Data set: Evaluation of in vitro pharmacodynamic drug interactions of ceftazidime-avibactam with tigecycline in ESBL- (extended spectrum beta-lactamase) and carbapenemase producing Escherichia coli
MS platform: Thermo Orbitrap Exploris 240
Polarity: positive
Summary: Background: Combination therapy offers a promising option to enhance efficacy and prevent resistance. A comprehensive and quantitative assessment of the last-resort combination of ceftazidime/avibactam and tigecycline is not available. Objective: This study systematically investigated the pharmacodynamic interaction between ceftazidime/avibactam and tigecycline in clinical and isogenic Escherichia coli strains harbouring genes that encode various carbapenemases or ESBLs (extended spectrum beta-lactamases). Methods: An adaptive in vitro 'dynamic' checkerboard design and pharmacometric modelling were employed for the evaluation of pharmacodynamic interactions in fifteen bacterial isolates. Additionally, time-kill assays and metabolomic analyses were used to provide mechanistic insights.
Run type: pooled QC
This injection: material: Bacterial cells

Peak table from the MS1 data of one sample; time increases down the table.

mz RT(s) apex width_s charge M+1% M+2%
358.2081 149 1.5e6 7 1 17 -
360.1936 149 1.3e6 16 - - -
323.1387 149 1.1e6 7 - - -
426.3071 149 7.5e5 7 - - -
245.1789 150 4.1e6 9 - - -
245.1938 150 3.8e6 20 - - -
199.1803 150 2.1e6 13 1 16 -
245.1700 150 8.8e5 7 - - -
658.3990 150 8.6e5 12 - - -
245.2036 150 6.6e5 16 - - -
132.1017 151 5.8e6 5 - - -
118.1224 151 1.3e6 12 - - -
251.1617 151 6.7e5 18 - - -
89.0418 152 8.3e5 7 - - -
441.2976 153 2.3e6 26 1 15 -
558.3855 153 1.7e6 18 1 32 -
392.1925 153 1.3e6 7 - - -
445.3016 153 7.5e5 13 - - -
851.5579 153 6.1e5 10 1 47 -
268.1289 154 3.3e6 9 1 14 -
574.4170 154 1.5e6 11 1 33 -
566.3654 154 1.3e6 28 1 39 -
580.3818 154 9.2e5 10 1 36 -
477.2468 154 8.3e5 14 - - -
461.2730 155 1.4e6 19 - - -
435.2575 155 6.1e5 11 - - -
740.4903 156 1.9e6 12 - - -
251.1408 156 1.5e6 26 - - -
132.1017 156 5.2e6 19 - - -
468.2448 156 9.9e5 17 1 32 -
258.1443 156 9.5e5 16 - - -
137.0456 157 5.7e6 7 1 6 -
287.1598 157 2.0e6 41 - - -
306.1081 157 1.3e6 6 - - -
715.4222 157 1.0e6 20 1 49 -
94.0650 157 9.0e5 8 - - -
245.1339 157 7.6e5 9 - - -
498.3280 157 7.2e5 13 - - -
186.1024 157 6.0e5 7 - - -
741.4935 158 7.7e5 12 - - -
385.2805 159 8.7e5 12 1 23 -
245.1793 160 1.8e6 6 - - -
328.2124 160 1.4e6 6 - - -
255.1700 160 1.1e6 10 - - -
366.1786 160 1.0e6 17 - - -
259.1108 160 6.5e5 12 - - -
766.5057 161 2.7e6 15 1 41 19
578.3653 162 3.5e6 23 1 37 -
643.4378 162 3.2e6 34 - - -
329.2199 162 2.1e6 16 - - -
228.4169 162 9.1e5 36 - - -
677.4200 162 6.2e5 16 - - -
570.3488 162 5.7e5 19 - - -
229.1181 163 6.5e6 11 1 11 -
293.1128 163 3.0e6 17 1 16 -
457.2288 163 2.3e6 15 1 22 -
183.1126 163 1.6e6 16 - - -
253.1571 163 1.5e6 32 - - -
231.1774 163 9.7e5 8 - - -
627.3700 163 6.4e5 11 - - -
405.1654 164 8.4e5 13 1 36 -
121.0758 164 7.8e5 6 - - -
169.1334 164 7.5e5 14 - - -
619.3077 164 5.7e5 15 - - -
556.3696 165 2.3e6 32 1 34 -
328.2097 165 1.7e6 17 - - -
245.1493 165 1.3e6 24 - - -
644.4413 165 1.1e6 35 - - -
229.1470 165 8.6e5 19 - - -
653.3855 165 6.2e5 17 - - -
326.1707 166 1.6e6 18 - - -
521.2236 166 1.0e6 9 - - -
403.1528 166 5.5e5 12 - - -
166.0721 167 9.4e5 8 - - -
687.4094 167 6.2e5 16 - - -
696.3798 167 6.2e5 10 - - -
328.2398 168 6.1e5 10 - - -
180.1493 168 5.8e5 9 - - -
254.1171 168 1.0e6 21 - - -
61.0395 169 1.3e6 7 - - -
328.2124 169 1.2e6 9 - - -
578.3177 169 8.2e5 12 1 35 -
576.3131 169 5.7e5 22 - - -
360.1952 170 5.3e6 12 1 21 6
231.1622 170 1.6e6 21 - - -
251.1611 170 1.1e6 11 - - -
280.1675 170 9.0e5 7 - - -
594.3852 170 9.0e5 10 - - -
647.3275 170 8.5e5 8 - - -
289.1543 170 6.1e5 7 - - -
228.4185 170 6.1e5 17 - - -
120.0806 171 1.4e6 6 - - -
749.4064 171 1.2e6 9 1 58 -
183.1490 171 8.0e5 14 - - -
369.1652 172 6.3e6 21 1 20 -
325.1753 172 1.5e6 18 - - -
124.0391 172 1.3e6 16 - - -
539.3179 172 1.2e6 18 - - -
288.0975 172 8.0e5 7 - - -
252.1473 173 3.3e6 40 - - -
306.1081 173 2.1e6 6 - - -
251.1588 173 1.6e6 18 - - -
156.1129 173 1.3e6 7 - - -
272.1390 173 5.8e5 18 - - -
104.1068 174 2.5e6 5 - - -
558.3276 174 1.8e6 18 1 31 -
599.3274 174 5.6e5 21 - - -
251.1414 175 1.8e6 31 - - -
721.3865 175 1.6e6 13 1 40 -
701.4071 176 1.2e6 25 1 43 -
741.4279 177 1.1e6 9 1 34 -
721.4481 177 9.6e5 12 1 44 -
699.3908 177 8.3e5 21 - - -
164.0704 177 6.6e5 11 - - -
267.1608 177 6.6e5 6 - - -
247.1187 178 1.5e6 18 1 15 -
241.1050 178 1.0e6 12 - - -
645.3792 178 7.5e5 10 - - -
265.1447 178 6.3e5 7 - - -
408.2489 179 6.2e6 12 1 23 -
580.3701 180 9.6e5 15 - - -
493.2265 180 6.0e5 19 1 40 -
240.1017 180 6.0e6 12 - - -
350.2071 180 5.1e6 12 1 21 -
120.0807 180 3.3e6 15 1 8 -
644.3754 180 2.0e6 9 - - -
229.1469 180 1.1e6 22 - - -
735.3909 180 9.5e5 12 1 49 -
245.1283 180 9.0e5 10 1 25 -
513.2675 180 8.3e5 17 1 40 -
219.1126 180 6.3e5 13 - - -
529.2417 180 6.1e5 8 1 27 -
206.1173 180 6.1e5 13 - - -
261.0901 181 3.7e6 18 - - -
285.1342 181 3.5e6 18 1 15 -
378.2132 181 1.0e6 25 1 36 -
607.3803 181 9.3e5 24 - - -
521.1728 181 9.2e5 9 1 22 -
209.1282 181 8.6e5 14 - - -
235.1439 181 7.6e5 11 - - -
624.3963 181 7.1e5 11 1 46 -
416.2151 181 7.0e5 11 - - -
658.3785 181 6.7e5 7 1 38 -
445.3016 182 2.3e6 12 1 25 -
622.3799 182 1.9e6 12 1 35 -
85.0759 182 1.5e6 8 - - -
265.1616 182 8.8e5 6 - - -
362.2107 182 7.6e5 12 1 24 -
719.4323 182 7.4e5 14 - - -
219.1490 182 6.2e5 12 - - -
656.3654 182 6.0e5 8 1 33 -
525.2701 183 2.3e6 17 - - -
266.1517 183 6.5e5 10 - - -
556.3333 186 1.0e6 15 1 37 -
189.1020 186 8.5e5 11 - - -
526.2737 186 8.2e5 15 - - -
415.2547 187 1.5e6 72 - - -
115.0694 187 9.6e5 14 - - -
320.1635 187 8.6e5 53 - - -
319.2053 187 5.8e5 44 - - -
287.1710 188 3.5e6 9 1 16 -
396.1948 188 1.8e6 11 1 27 -
60.0443 188 1.0e6 62 - - -
453.2165 188 5.7e5 8 - - -
104.0527 190 9.8e5 7 - - -
312.1914 191 6.7e5 44 - - -
227.1251 191 6.4e5 9 - - -
314.2071 192 6.6e6 20 1 17 -
342.2132 192 1.3e6 14 1 26 -
429.2816 192 1.2e6 14 - - -
229.1638 192 1.0e6 15 - - -
357.1652 193 1.0e6 15 - - -
70.0650 195 3.3e6 65 - - -
619.3438 196 8.7e5 16 1 44 -
229.1484 197 1.4e6 18 - - -
313.1542 198 9.2e5 11 1 16 -
271.1021 199 1.6e6 22 - - -
229.1469 199 1.4e6 25 - - -
185.1282 199 1.2e6 17 - - -
487.3119 199 9.8e5 19 1 29 -
655.4379 199 6.3e5 13 1 41 -
132.1017 200 5.2e6 13 - - -
556.3696 200 3.0e6 17 1 34 -
305.1490 201 1.8e6 14 1 22 -
346.2332 201 1.6e6 23 1 25 -
249.0901 201 1.4e6 15 - - -
417.2162 201 1.1e6 18 1 21 -
641.4221 201 8.2e5 19 - - -
186.0871 203 1.6e6 9 1 9 -
229.1604 203 1.4e6 36 - - -
227.1752 203 8.6e5 18 - - -
132.1017 204 5.7e6 6 - - -
445.3017 204 1.1e6 14 - - -
584.3215 204 7.9e5 16 - - -
297.1264 205 5.9e6 14 - - -
413.2755 205 3.3e6 20 1 19 -
231.1619 205 3.2e6 8 - - -
726.3693 205 8.3e5 7 1 38 -
87.0996 205 6.5e5 5 - - -
643.4379 206 3.1e6 14 1 33 9
